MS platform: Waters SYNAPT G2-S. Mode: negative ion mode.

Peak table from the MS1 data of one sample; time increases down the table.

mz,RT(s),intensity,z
541.026,430,7.3e2,-
313.060,430,4.2e2,-
397.220,430,3.5e2,-
337.164,430,3.4e2,-
474.083,430,3.4e2,-
315.180,431,1.7e3,-
349.037,431,1.2e3,1
307.190,431,1.0e3,-
392.990,431,8.3e2,-
329.104,431,7.9e2,-
313.110,431,7.8e2,-
387.143,431,3.9e2,-
225.149,432,2.6e3,-
238.144,432,2.5e3,-
345.190,432,1.0e3,-
263.128,432,9.6e2,-
236.096,432,6.7e2,-
439.158,432,5.3e2,-
425.179,433,1.7e3,-
410.199,433,1.3e3,-
461.253,433,1.1e3,-
275.095,433,6.1e2,-
624.316,433,4.9e2,1
384.073,433,3.3e2,-
363.179,434,5.5e3,-
333.190,434,2.8e3,-
243.160,434,1.5e3,-
551.242,434,4.5e2,-
353.232,434,4.1e2,-
323.186,434,3.9e2,-
335.184,434,3.7e2,-
342.137,435,2.5e3,1
979.482,435,2.0e3,-
228.160,435,2.0e3,-
377.231,435,1.1e3,-
359.061,435,9.4e2,-
358.131,435,6.1e2,-
197.154,435,5.5e2,-
415.230,435,4.9e2,-
240.160,436,1.3e3,1
183.102,436,1.1e3,-
417.193,436,8.3e2,-
215.128,436,5.8e2,-
361.166,436,5.7e2,-
369.190,437,1.1e3,-
334.008,437,3.1e2,-
226.145,438,4.5e3,-
252.160,438,2.7e3,-
243.160,438,2.0e3,-
365.192,438,1.9e3,1
253.107,438,7.8e2,-
279.159,438,5.4e2,-
209.119,438,5.1e2,-
223.170,438,5.0e2,-
297.037,438,3.8e2,-
306.170,438,3.7e2,-
326.143,438,3.5e2,-
311.186,439,1.3e3,-
475.266,439,6.6e2,-
279.123,439,6.2e2,-
270.051,439,3.2e2,-
593.292,441,4.7e3,-
325.200,441,9.8e2,-
294.140,441,3.6e2,-
319.115,442,9.9e2,-
233.118,442,8.8e2,-
311.149,442,5.1e2,-
491.154,443,2.2e3,-
264.124,443,2.1e3,-
501.162,443,1.7e3,-
183.139,443,1.0e3,-
567.252,443,7.8e2,-
455.165,443,7.2e2,-
296.095,443,6.1e2,-
353.194,443,6.0e2,-
625.293,443,4.4e2,-
113.024,443,4.2e2,-
207.139,443,4.0e2,-
265.108,443,3.6e2,-
351.053,444,3.4e3,1
359.207,444,5.3e2,-
1067.533,445,5.4e3,1
1113.538,445,4.4e3,1
293.138,445,2.6e3,1
199.996,445,2.1e3,2
447.237,445,2.1e3,-
193.087,445,1.3e3,-
381.191,445,1.3e3,-
283.263,445,3.1e2,-
361.164,446,1.5e3,-
1135.525,446,6.3e2,-
303.125,447,1.1e3,-
173.061,447,3.9e2,-
471.083,447,3.4e2,-
453.171,448,1.2e3,-
367.175,448,5.6e2,-
173.997,448,3.9e2,-
279.126,448,3.3e2,-
237.113,449,1.5e3,-
395.205,449,8.6e2,-
323.021,449,5.2e2,-
293.177,449,4.6e2,-
205.978,449,4.6e2,-
299.055,449,4.2e2,-
572.295,449,4.0e2,-
541.020,449,3.4e2,-
1037.522,450,1.7e3,-
277.143,450,1.6e3,-
379.011,450,1.6e3,-
305.140,450,1.1e3,-
309.170,450,1.1e3,-
268.037,450,1.0e3,-
255.103,450,6.1e2,-
409.184,450,5.8e2,-
398.122,450,4.4e2,-
338.060,450,4.3e2,-
373.184,450,4.0e2,-
372.181,450,3.9e2,-
403.045,452,9.1e2,-
385.077,452,6.5e2,-
277.108,452,5.9e2,-
724.256,452,4.7e2,-
213.975,452,4.4e2,-
465.014,452,4.2e2,-
338.057,452,4.1e2,-
398.125,452,3.1e2,-
311.221,453,3.2e3,1
351.016,453,1.3e3,-
403.174,453,1.0e3,-
279.196,453,7.9e2,-
271.060,453,4.0e2,-
259.063,454,8.2e2,-
291.035,454,4.5e2,-
347.151,454,3.3e2,-
361.077,455,2.1e3,1
355.120,455,6.8e2,-
334.173,455,6.6e2,-
393.021,455,3.7e2,-
166.001,455,3.6e2,-
383.207,455,3.3e2,-
702.274,456,2.9e3,1
350.032,456,4.1e2,-
377.195,457,1.4e3,1
367.156,457,3.3e2,-
209.085,458,2.7e3,1
333.169,458,2.6e3,-
615.349,458,2.0e3,-
317.105,458,3.3e2,-
174.956,459,1.4e3,-
333.006,459,1.3e3,-
309.205,459,1.1e3,-
243.196,459,1.0e3,-
275.059,460,1.2e3,-
352.182,460,6.3e2,-
333.206,461,3.4e2,-
337.164,461,3.4e2,-
498.286,464,4.1e3,1
328.158,464,5.7e2,-
304.158,464,5.5e2,-
223.170,464,5.5e2,-
895.388,464,3.3e2,-
271.190,466,6.5e2,-
279.195,466,5.7e2,-
375.180,466,5.4e2,-
394.168,466,4.0e2,-
313.237,467,5.5e3,1
351.180,467,4.2e3,-
793.395,467,2.0e3,-
194.082,467,1.6e3,-
390.139,467,1.3e3,1
367.210,467,7.5e2,-
464.099,467,4.5e2,-
417.189,467,3.6e2,-
365.195,468,1.7e3,-
444.076,468,8.0e2,1
181.087,468,3.7e2,-
333.131,468,3.6e2,-
791.380,468,3.6e2,-
341.153,468,3.3e2,-
345.133,468,3.2e2,-
391.170,468,3.0e2,-
711.293,469,5.6e2,-
689.308,469,3.7e2,-
412.139,470,2.0e3,1
387.092,470,1.1e3,-
257.047,470,6.6e2,-
474.109,470,4.2e2,-
402.108,471,3.5e2,-
313.237,472,3.3e3,1
207.994,472,4.6e2,-
185.118,472,3.4e2,-
493.035,474,1.8e3,1
311.222,475,2.1e3,1
419.168,475,3.0e2,-
351.180,476,2.2e3,-
445.221,476,1.7e3,-
307.154,476,1.5e3,-
379.210,476,5.0e2,-
499.172,476,4.7e2,-
224.019,476,4.2e2,-
955.439,476,3.4e2,-
391.174,477,1.1e3,1
258.991,477,5.6e2,-
224.021,477,4.8e2,-
793.391,478,9.7e2,-
721.360,478,6.6e2,-
279.196,478,3.7e2,-
200.995,478,3.0e2,-
371.127,479,9.6e2,-
447.235,479,5.3e2,-
308.157,479,4.0e2,-
800.375,480,2.1e3,-
342.136,480,1.6e3,1
377.158,481,9.5e2,-
501.130,481,4.0e2,-
330.950,481,3.8e2,-
313.238,482,7.1e2,-
809.387,482,4.0e2,-
422.979,482,3.2e2,-
315.252,483,2.1e3,-
557.004,483,3.9e2,-
445.220,485,3.1e3,-
531.068,485,5.3e2,-
366.199,485,3.1e2,-
293.211,486,3.6e3,1
275.201,486,1.3e3,-
361.197,486,4.6e2,-
307.157,486,4.3e2,-
319.155,486,3.0e2,-
251.129,487,2.1e3,1
447.132,487,5.8e2,-
499.216,488,4.8e2,-
269.211,488,4.1e2,-
439.162,488,3.6e2,-
309.207,488,3.5e2,-
459.236,488,3.4e2,-
322.047,488,3.3e2,-
702.280,488,3.2e2,-
538.312,489,3.3e3,1
371.242,489,1.8e3,-
575.281,489,1.3e3,-
347.184,489,5.2e2,-
953.429,489,4.4e2,1
500.220,489,4.3e2,-
529.062,490,4.6e3,-
315.253,490,4.3e3,1
443.206,490,7.7e2,-
343.248,490,4.5e2,-
271.064,491,2.5e3,-
272.065,491,1.0e3,-
355.246,491,6.0e2,-
509.030,491,4.5e2,-
444.208,491,4.1e2,-
279.125,491,3.4e2,-
373.165,493,1.9e3,1
271.227,493,1.2e3,1
777.363,494,4.4e2,-
524.275,496,1.6e3,1
530.065,497,1.4e3,-
612.329,497,1.3e3,-
249.113,497,1.1e3,-
791.365,497,8.1e2,-
524.331,497,6.2e2,-
459.237,498,1.7e3,-
809.390,498,4.1e2,1
956.447,499,9.4e2,-
632.314,500,5.1e3,-
279.232,500,3.0e3,-
367.212,500,1.4e3,1
556.299,500,6.4e2,-
171.947,500,5.4e2,-
419.169,500,5.3e2,-
423.166,502,3.2e2,-
363.213,503,9.9e2,-
233.154,503,8.0e2,-
337.238,503,6.1e2,-
277.218,503,4.7e2,-
363.180,504,2.9e3,1
794.393,504,5.4e2,-
533.229,504,5.0e2,-
422.325,505,1.3e3,-
269.212,505,5.7e2,-
531.062,505,5.1e2,-
330.174,507,6.1e2,-
955.447,508,2.2e3,-
452.311,508,9.0e2,-
317.210,508,5.2e2,-
374.168,508,5.1e2,-
309.173,508,4.3e2,-
335.176,508,3.5e2,-
597.294,508,3.1e2,-
263.128,509,9.5e2,-
500.725,509,9.3e2,1
953.435,509,3.8e2,-
348.997,509,3.3e2,-
439.157,509,3.0e2,-
293.211,510,3.4e3,1
456.086,510,6.6e2,1
285.243,510,5.2e2,-
393.136,510,5.0e2,-
343.225,510,3.9e2,-
401.157,510,3.3e2,-
409.140,510,3.2e2,-
596.288,511,1.1e3,-
957.450,511,5.3e2,-
977.424,511,4.9e2,-
511.213,511,3.2e2,-
285.080,512,3.8e2,-
361.201,512,3.7e2,-
500.223,513,2.0e3,1
334.173,513,1.8e3,-
313.238,513,1.6e3,-
271.228,513,1.1e3,-
551.044,513,8.9e2,-
269.212,513,8.4e2,-
297.243,514,2.2e3,1
315.252,514,5.3e2,-
439.232,514,3.1e2,-
371.243,515,1.1e3,-
343.247,515,5.0e2,-
255.233,516,2.4e3,-
112.986,516,8.1e2,-
956.450,519,1.2e3,-
377.195,519,4.0e2,-
530.288,520,9.4e2,-
355.248,520,4.3e2,-
595.285,521,3.3e3,-
725.391,521,9.9e2,-
165.979,521,4.9e2,-
345.169,523,2.2e3,1
281.247,524,6.9e2,-
529.298,524,6.3e2,-
250.145,526,2.8e3,-
271.228,526,7.5e2,-
293.213,526,3.6e2,-
501.229,526,3.6e2,-
295.227,527,4.3e3,1
594.334,527,1.7e3,-
395.151,527,1.6e3,1
499.218,527,3.1e2,-
373.199,530,2.6e3,1
580.357,531,1.8e3,-
717.357,531,6.6e2,1
415.168,531,5.5e2,-
462.296,532,1.6e3,-
293.179,532,4.1e2,-
603.315,532,3.4e2,-
572.286,532,3.2e2,-
550.347,533,6.4e2,-
552.363,534,5.0e3,1
492.342,534,2.6e3,-
369.143,534,2.1e3,1
571.284,535,1.2e3,-
297.242,535,1.2e3,-
385.116,535,4.7e2,-
264.159,535,4.1e2,-
367.245,536,8.3e2,-
399.182,536,5.4e2,-
437.218,536,4.1e2,-
193.087,536,3.8e2,-
269.211,537,6.5e2,-
433.233,538,1.7e3,-
451.197,540,1.7e3,1
359.185,540,9.6e2,-
265.108,540,4.8e2,-
610.366,541,2.2e3,1
325.109,541,9.4e2,1
550.347,541,6.0e2,1
297.242,542,2.7e3,-
387.215,542,7.2e2,-
293.177,542,3.8e2,-
313.110,543,1.3e3,-
505.298,543,5.3e2,-
325.236,545,3.6e2,-
568.357,546,1.7e3,-
794.395,546,5.6e2,-
298.246,546,5.6e2,-
295.226,546,5.2e2,-
397.166,547,8.4e2,-
745.384,547,8.3e2,1
251.201,547,6.0e2,-
429.187,547,5.6e2,1
434.232,547,3.8e2,-
343.190,547,3.2e2,-
351.125,548,4.1e3,1
292.130,548,2.2e3,-
429.261,548,2.2e3,-
313.110,549,1.5e3,-
433.233,551,1.6e3,-
323.258,551,4.3e2,-
377.273,551,3.3e2,-
384.188,551,3.3e2,-
369.203,552,1.8e3,-
271.227,552,1.3e3,-
498.926,552,3.4e2,-
508.336,554,3.9e3,-
283.263,554,5.2e2,-
333.168,554,4.2e2,-
429.285,554,4.2e2,-
377.270,554,4.2e2,-
